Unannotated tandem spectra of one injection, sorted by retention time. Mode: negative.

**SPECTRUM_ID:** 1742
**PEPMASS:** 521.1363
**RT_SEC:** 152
74.0098 35 | 128.0088 35 | 165.0570 52 | 192.0526 100 | 281.2432 17 |
287.1437 17 | 289.0923 17 | 289.1091 52 | 380.0853 35 | 521.1296 17

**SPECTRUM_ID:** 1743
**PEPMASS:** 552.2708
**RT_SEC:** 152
44.9991 40 | 59.0148 20 | 140.0119 40 | 147.9388 20 | 165.0606 20 |
192.0507 60 | 242.0347 20 | 242.0457 20 | 253.2157 60 | 283.2308 40 |
327.2281 100 | 478.2614 20 | 478.2983 100 | 478.3167 20

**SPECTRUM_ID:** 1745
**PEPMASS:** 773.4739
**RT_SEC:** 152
61.9874 9 | 229.1919 4 | 253.2001 4 | 253.2224 18 | 281.2479 13 |
282.2456 4 | 283.2332 4 | 284.2439 4 | 284.2628 4 | 327.2230 9 |
328.2202 4 | 328.2405 9 | 328.2482 4 | 418.0676 9 | 660.4507 18 |
660.4760 18 | 660.5121 9 | 660.5410 9 | 688.4786 13 | 688.5082 13 |
689.1646 9 | 773.4719 100

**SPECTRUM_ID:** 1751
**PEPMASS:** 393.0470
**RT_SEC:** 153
59.0158 6 | 61.9885 3 | 71.9905 9 | 74.0097 100 | 76.0018 3 |
117.0264 3 | 117.0401 3 | 158.0563 6 | 171.0607 9 | 192.0507 85 |
194.0401 6 | 252.0008 3 | 255.0929 3 | 255.1131 3 | 289.0971 3

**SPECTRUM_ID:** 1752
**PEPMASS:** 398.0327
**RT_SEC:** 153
61.9874 11 | 76.0043 4 | 79.9547 4 | 192.0487 11 | 271.0675 4 |
352.0395 100 | 398.0271 4

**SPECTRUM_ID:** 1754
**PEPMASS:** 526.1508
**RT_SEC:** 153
74.0085 18 | 171.0625 6 | 192.0448 100 | 193.0470 3 | 193.0607 3 |
227.1966 3 | 285.2539 3 | 289.1067 6 | 301.2076 3 | 311.0833 6 |
329.2239 3 | 352.0421 3

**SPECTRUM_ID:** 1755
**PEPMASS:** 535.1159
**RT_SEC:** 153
107.0476 10 | 171.0607 10 | 174.0508 19 | 179.0356 10 | 192.0487 100 |
201.0169 19 | 282.2408 19 | 282.2550 10 | 289.1090 19 | 310.2685 10 |
355.0647 10 | 394.0731 10 | 535.1211 19

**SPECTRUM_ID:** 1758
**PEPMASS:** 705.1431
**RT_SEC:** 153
192.0526 100 | 193.0529 11 | 253.2179 5 | 255.2141 5 | 256.2342 5 |
282.2408 5 | 289.0971 11 | 333.0926 16 | 564.0606 5 | 564.0973 21 |
667.0536 11 | 705.1509 5

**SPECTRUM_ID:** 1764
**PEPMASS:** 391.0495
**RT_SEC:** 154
59.0158 4 | 71.9917 12 | 74.0049 50 | 158.0510 4 | 171.0589 12 |
189.0385 8 | 192.0487 100 | 250.0017 4 | 289.1042 8

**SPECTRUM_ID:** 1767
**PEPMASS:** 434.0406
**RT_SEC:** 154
61.9874 11 | 74.0085 14 | 84.9338 3 | 116.9094 5 | 117.9112 11 |
140.0119 3 | 156.9436 3 | 171.0607 11 | 172.0619 3 | 192.0487 100 |
193.0548 8 | 277.0222 5 | 277.0409 3 | 289.1042 8 | 289.1138 8 |
314.1466 3

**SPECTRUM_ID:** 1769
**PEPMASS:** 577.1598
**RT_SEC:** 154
71.9917 2 | 74.0085 6 | 171.0607 4 | 192.0487 100 | 193.0529 2 |
289.0947 5 | 303.2302 3 | 303.2498 2 | 333.0875 3

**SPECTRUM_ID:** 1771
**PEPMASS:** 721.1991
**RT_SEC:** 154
74.0061 5 | 169.0999 5 | 192.0526 83 | 253.2112 31 | 254.2139 15 |
256.2297 10 | 287.1342 15 | 289.1042 50 | 333.0926 15 | 355.0594 10 |
387.0918 15 | 389.0599 15 | 452.2740 10 | 548.1360 72 | 580.1658 10 |
688.4859 10 | 689.1682 80 | 689.4928 27 | 689.5223 100 | 689.5371 24 |
689.5629 10 | 690.1719 10

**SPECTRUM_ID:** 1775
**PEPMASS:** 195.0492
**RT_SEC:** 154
59.0136 29 | 71.9916 22 | 74.0061 100 | 76.0042 7 | 77.0046 7 |
99.9876 7 | 117.0355 22 | 176.8892 7

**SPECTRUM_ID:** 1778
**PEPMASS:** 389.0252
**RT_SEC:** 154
59.0158 28 | 71.9892 28 | 74.0073 100 | 116.9078 14 | 117.0400 14 |
158.0598 14 | 158.0721 14 | 165.0551 14 | 171.0569 42 | 192.0467 14

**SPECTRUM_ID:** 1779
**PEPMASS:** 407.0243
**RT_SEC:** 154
59.0126 20 | 74.0061 60 | 100.9284 20 | 192.0467 100

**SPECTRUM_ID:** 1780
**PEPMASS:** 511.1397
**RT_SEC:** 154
61.9862 2 | 74.0049 9 | 171.0588 5 | 192.0506 100 | 193.0625 5 |
283.2519 2 | 289.0945 7 | 451.3240 2

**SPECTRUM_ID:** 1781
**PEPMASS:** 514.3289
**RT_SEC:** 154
61.9873 58 | 155.0429 15 | 192.0486 100 | 289.0945 15 | 333.0873 15 |
433.1669 15 | 511.3028 15

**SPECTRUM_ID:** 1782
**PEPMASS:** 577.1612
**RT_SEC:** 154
74.0061 7 | 171.0624 9 | 192.0486 100 | 193.0508 2 | 289.1017 9 |
333.0899 3

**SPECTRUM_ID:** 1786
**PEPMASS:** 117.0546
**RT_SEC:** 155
41.0066 8 | 99.9244 100

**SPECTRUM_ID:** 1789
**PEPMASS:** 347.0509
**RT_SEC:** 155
59.0115 33 | 59.0169 33 | 75.0103 67 | 103.0028 33 | 110.0221 100 |
111.0177 67 | 111.0266 67 | 140.0351 67 | 152.0360 33 | 164.0313 33 |
214.9980 33 | 215.0166 33

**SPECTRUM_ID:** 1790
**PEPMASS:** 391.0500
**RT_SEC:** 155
71.9928 5 | 74.0097 56 | 99.0079 3 | 117.0355 3 | 147.0173 3 |
171.0551 8 | 192.0486 100 | 193.0567 8 | 250.0060 5 | 255.0703 3 |
289.1089 5

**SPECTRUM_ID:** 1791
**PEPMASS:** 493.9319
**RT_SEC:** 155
74.0085 100 | 111.0221 60 | 137.9792 20 | 160.8401 60 | 171.0588 40 |
192.0467 100 | 193.0450 20 | 255.2252 20 | 270.0573 60 | 270.0665 40 |
289.1041 20 | 382.0929 40

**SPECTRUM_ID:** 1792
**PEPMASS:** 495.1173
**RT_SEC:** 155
111.0207 100 | 137.9858 11 | 160.8436 21 | 192.0467 21 | 271.0581 84 |
271.0742 32 | 281.2454 11 | 339.1462 11 | 383.0879 32 | 415.3366 11

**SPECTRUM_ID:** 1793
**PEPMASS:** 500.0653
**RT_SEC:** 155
61.9873 20 | 78.9564 20 | 111.0147 40 | 128.0119 60 | 192.0350 40 |
192.0467 40 | 196.0357 40 | 259.2433 20 | 271.0604 40 | 303.2276 100 |
383.0796 20

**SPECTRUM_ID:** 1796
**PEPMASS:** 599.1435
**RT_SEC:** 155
74.0097 21 | 111.0192 21 | 192.0428 52 | 243.0631 31 | 257.0309 21 |
289.1041 21 | 305.2471 21 | 311.0832 10 | 326.0673 10 | 328.0927 10 |
333.0796 10 | 355.0645 10 | 398.0717 100 | 458.0986 21 | 467.1107 21 |
486.1136 10 | 599.1461 21

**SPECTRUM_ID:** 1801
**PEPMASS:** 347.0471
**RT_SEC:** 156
59.0147 50 | 75.0091 50 | 103.0070 50 | 110.0161 50 | 111.0221 100 |
162.0165 50 | 164.0295 50 | 174.0192 50 | 175.0048 50 | 200.0536 100 |
215.0000 50 | 215.0144 50

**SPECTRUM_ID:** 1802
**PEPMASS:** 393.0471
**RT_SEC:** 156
59.0190 30 | 71.9928 10 | 74.0060 53 | 75.9993 10 | 149.0276 20 |
158.0650 20 | 192.0485 100 | 194.0399 30 | 281.2452 10

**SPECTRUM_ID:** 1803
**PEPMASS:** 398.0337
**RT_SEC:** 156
61.9873 12 | 79.9509 3 | 79.9597 6 | 80.9617 3 | 154.0593 3 |
192.0427 6 | 192.0505 3 | 352.0339 100 | 353.0364 6 | 398.0295 6

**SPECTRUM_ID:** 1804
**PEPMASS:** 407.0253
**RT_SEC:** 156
59.0115 20 | 74.0072 40 | 91.0553 60 | 162.0415 20 | 163.0376 20 |
192.0485 100 | 215.0144 20 | 243.0608 20 | 275.0027 20 | 352.0154 40 |
352.0339 100

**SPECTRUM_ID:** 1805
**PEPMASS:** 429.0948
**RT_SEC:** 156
45.0010 20 | 61.9895 20 | 74.0060 40 | 75.0091 20 | 110.0235 20 |
111.0206 80 | 111.0295 20 | 113.0209 40 | 192.0466 60 | 200.0497 20 |
214.9979 40 | 257.0533 20 | 317.0644 100 | 317.0794 40 | 352.0471 40 |
429.0909 40

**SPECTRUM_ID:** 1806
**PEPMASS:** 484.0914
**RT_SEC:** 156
74.0048 11 | 85.0010 11 | 127.9467 11 | 128.0087 100 | 192.0485 57 |
196.0356 11 | 281.2382 11 | 317.0569 11 | 343.0309 11

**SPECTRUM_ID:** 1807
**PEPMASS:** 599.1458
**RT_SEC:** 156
74.0024 10 | 128.0071 20 | 171.0569 10 | 192.0505 100 | 243.0564 31 |
257.0421 31 | 289.0849 20 | 289.1016 31 | 326.0418 10 | 391.0465 10 |
398.0800 85 | 399.0787 10 | 458.0984 20 | 467.0923 31

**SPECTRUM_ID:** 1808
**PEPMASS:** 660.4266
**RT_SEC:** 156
171.0863 10 | 171.1010 50 | 192.0524 20 | 199.1385 10 | 243.0739 10 |
253.2199 20 | 257.0263 10 | 281.2499 50 | 289.0968 10 | 398.0688 30 |
398.0912 20 | 458.0894 10 | 467.0710 10 | 506.3201 20 | 506.3422 10 |
599.1321 20 | 599.1459 10 | 660.4210 100

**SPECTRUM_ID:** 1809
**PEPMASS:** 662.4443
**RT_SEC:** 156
141.0161 25 | 171.1046 75 | 172.1115 25 | 192.0485 50 | 199.1286 25 |
227.2049 75 | 255.2251 25 | 255.2430 25 | 281.2429 25 | 281.2570 25 |
289.0992 25 | 307.1107 50 | 396.1871 25 | 398.0688 50 | 480.2943 25 |
503.9610 25 | 522.1303 25 | 522.1592 25 | 660.4066 100 | 660.4355 100 |
660.5222 50 | 662.4448 100

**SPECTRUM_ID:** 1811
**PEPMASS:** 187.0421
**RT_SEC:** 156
43.0009 15 | 115.0224 100 | 187.0402 11

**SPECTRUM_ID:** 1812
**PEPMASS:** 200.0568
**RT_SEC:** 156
41.9978 11 | 82.0323 22 | 115.0209 100 | 187.0421 11

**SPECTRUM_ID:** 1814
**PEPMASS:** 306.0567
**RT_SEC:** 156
61.9884 100

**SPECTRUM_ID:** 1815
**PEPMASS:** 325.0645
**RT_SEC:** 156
41.9969 16 | 59.0158 11 | 61.9895 21 | 66.0350 5 | 80.9136 27 |
82.0259 11 | 99.0079 5 | 110.0220 63 | 111.0191 100 | 123.9994 5 |
140.0384 11 | 152.0359 21 | 153.0286 5 | 192.9453 5 | 200.0536 16 |
236.0753 5 | 243.0542 11 | 263.0854 5 | 281.0874 16

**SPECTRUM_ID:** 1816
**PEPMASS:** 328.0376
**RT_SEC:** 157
42.0015 67 | 61.9884 33 | 80.9086 33 | 110.0265 33 | 111.0191 100 |
123.9994 33 | 124.0432 33 | 126.9663 33 | 140.0317 33 | 152.0377 33 |
153.0251 33 | 165.0568 33 | 200.0536 33

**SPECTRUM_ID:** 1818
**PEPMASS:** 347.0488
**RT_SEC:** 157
41.9987 67 | 59.0115 33 | 61.9862 33 | 110.0279 67 | 124.0072 33 |
140.0367 100 | 174.0192 67 | 175.0085 67 | 192.0291 33 | 214.9979 33

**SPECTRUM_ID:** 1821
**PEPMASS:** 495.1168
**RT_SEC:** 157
42.0024 8 | 74.0036 8 | 111.0236 100 | 112.0207 8 | 147.0428 16 |
160.8454 16 | 162.8385 16 | 165.0514 16 | 192.0446 31 | 241.0692 8 |
253.0567 8 | 271.0626 31 | 281.2452 8 | 289.1040 8 | 383.0849 24 |
495.1111 8

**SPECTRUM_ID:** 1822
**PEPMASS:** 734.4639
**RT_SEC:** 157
59.0125 6 | 111.0147 12 | 165.0460 6 | 171.1010 25 | 185.1138 6 |
255.2318 6 | 271.0487 6 | 271.2269 6 | 281.2429 12 | 445.2785 6 |
589.3427 6 | 658.3427 6 | 660.3669 12 | 660.4246 100 | 660.5077 12 |
661.4253 19 | 674.4039 6 | 674.4148 6 | 674.4330 19 | 674.4513 19 |
734.4708 6

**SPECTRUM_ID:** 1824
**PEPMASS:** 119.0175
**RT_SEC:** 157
46.9984 4 | 59.0158 100

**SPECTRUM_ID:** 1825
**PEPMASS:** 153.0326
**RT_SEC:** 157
59.0147 100 | 94.9756 50

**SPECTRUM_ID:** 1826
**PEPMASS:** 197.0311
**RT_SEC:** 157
41.9951 3 | 45.9962 3 | 59.0147 3 | 61.9906 100 | 122.0001 3 |
137.0186 3

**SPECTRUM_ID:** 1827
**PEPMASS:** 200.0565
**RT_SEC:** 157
61.9895 100 | 61.9951 50 | 82.0272 100

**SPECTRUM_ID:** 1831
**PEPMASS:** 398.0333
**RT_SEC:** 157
61.9884 3 | 79.9572 9 | 129.0538 6 | 323.0373 3 | 352.0420 100 |
353.0393 6

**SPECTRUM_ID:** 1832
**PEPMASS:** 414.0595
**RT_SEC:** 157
74.0049 41 | 126.0024 54 | 169.9836 27 | 169.9964 27 | 192.0408 54 |
352.0394 100

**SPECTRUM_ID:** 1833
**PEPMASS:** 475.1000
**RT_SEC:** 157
74.0049 18 | 169.9909 18 | 192.0486 100 | 231.0783 18

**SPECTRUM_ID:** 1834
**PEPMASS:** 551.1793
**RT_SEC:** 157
174.0582 13 | 192.0506 38 | 229.1322 50 | 233.0990 25 | 273.1209 25 |
307.1158 100 | 327.2126 13 | 418.9872 13

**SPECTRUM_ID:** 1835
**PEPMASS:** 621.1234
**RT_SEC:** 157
174.0545 50 | 192.0525 100 | 201.0607 50 | 229.1365 50 | 311.0832 50 |
327.2279 50 | 355.0698 100 | 377.0531 100 | 419.0361 50 | 420.0348 50 |
420.0550 50 | 446.0529 50 | 543.1304 100 | 621.1295 50

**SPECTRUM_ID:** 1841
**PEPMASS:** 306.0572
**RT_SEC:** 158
61.9884 100

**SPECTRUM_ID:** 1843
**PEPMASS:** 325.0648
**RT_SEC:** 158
42.0015 38 | 59.0147 7 | 61.9918 7 | 66.0397 4 | 80.9200 18 |
82.0260 7 | 89.0287 4 | 94.0277 4 | 96.9592 4 | 110.0236 100 |
111.0207 31 | 112.0282 4 | 121.0258 4 | 122.0218 4 | 123.9963 4 |
124.0354 4 | 140.0302 11 | 152.0326 11 | 152.0412 7 | 153.0252 4 |
200.0538 24 | 243.0522 7

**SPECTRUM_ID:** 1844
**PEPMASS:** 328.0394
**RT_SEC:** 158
41.9951 16 | 61.9906 65 | 110.0280 65 | 111.0236 81 | 126.9791 100 |
140.0335 16 | 152.0343 33 | 200.0557 16 | 243.0653 33 | 325.1723 16

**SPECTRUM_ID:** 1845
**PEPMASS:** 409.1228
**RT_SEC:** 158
59.0158 3 | 72.9906 3 | 119.0460 3 | 126.9791 7 | 147.0429 51 |
165.0551 100 | 192.0389 3 | 200.9810 3 | 241.0737 7 | 265.0767 3 |
283.0888 7

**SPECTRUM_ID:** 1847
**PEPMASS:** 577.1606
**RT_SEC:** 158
74.0073 6 | 171.0588 6 | 192.0467 100 | 193.0528 3 | 289.0970 10 |
333.0822 5

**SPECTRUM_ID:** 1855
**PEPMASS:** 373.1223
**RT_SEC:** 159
59.0137 50 | 85.0646 25 | 128.0120 25 | 129.0091 25 | 129.0602 100 |
129.9445 25 | 241.0672 25

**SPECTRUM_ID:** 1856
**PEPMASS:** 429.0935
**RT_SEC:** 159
44.9991 20 | 59.0093 20 | 75.0055 20 | 111.0192 100 | 113.0210 20 |
129.0506 20 | 140.0734 20 | 152.0343 20 | 157.0316 20 | 174.0508 20 |
192.0545 40 | 199.0336 20 | 200.0538 40 | 215.0043 40 | 215.0249 20 |
229.0515 20 | 265.0424 40 | 273.0768 20 | 311.0659 20 | 317.0421 20 |
317.0646 100 | 429.0999 40

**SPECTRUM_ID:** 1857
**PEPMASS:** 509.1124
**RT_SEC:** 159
106.9836 40 | 110.0280 40 | 111.0177 40 | 152.0343 20 | 175.0049 20 |
176.0046 20 | 192.0428 20 | 200.0558 60 | 229.0430 20 | 243.0544 80 |
245.0211 20 | 265.0470 40 | 265.1407 40 | 271.0558 20 | 281.2407 40 |
308.0399 100 | 377.0641 20 | 429.0795 20

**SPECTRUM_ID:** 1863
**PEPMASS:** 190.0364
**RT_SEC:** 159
68.0125 100 | 92.0287 100 | 118.0470 100 | 119.0338 100

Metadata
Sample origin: Homo sapiens
Instrument: ABI Sciex 6600 TripleTOF
Study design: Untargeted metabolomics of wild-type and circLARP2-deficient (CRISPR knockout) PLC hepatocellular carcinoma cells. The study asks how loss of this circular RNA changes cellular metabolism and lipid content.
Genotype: circLARP2 knockout
Material: Cultured cells
Strain: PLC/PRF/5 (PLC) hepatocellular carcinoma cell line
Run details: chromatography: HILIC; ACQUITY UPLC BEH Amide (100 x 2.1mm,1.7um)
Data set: A Mammalian Conserved Circular RNA CircLARP2 Regulates Hepatocellular Carcinoma Metastasis and Lipid Metabolism (Part 1)
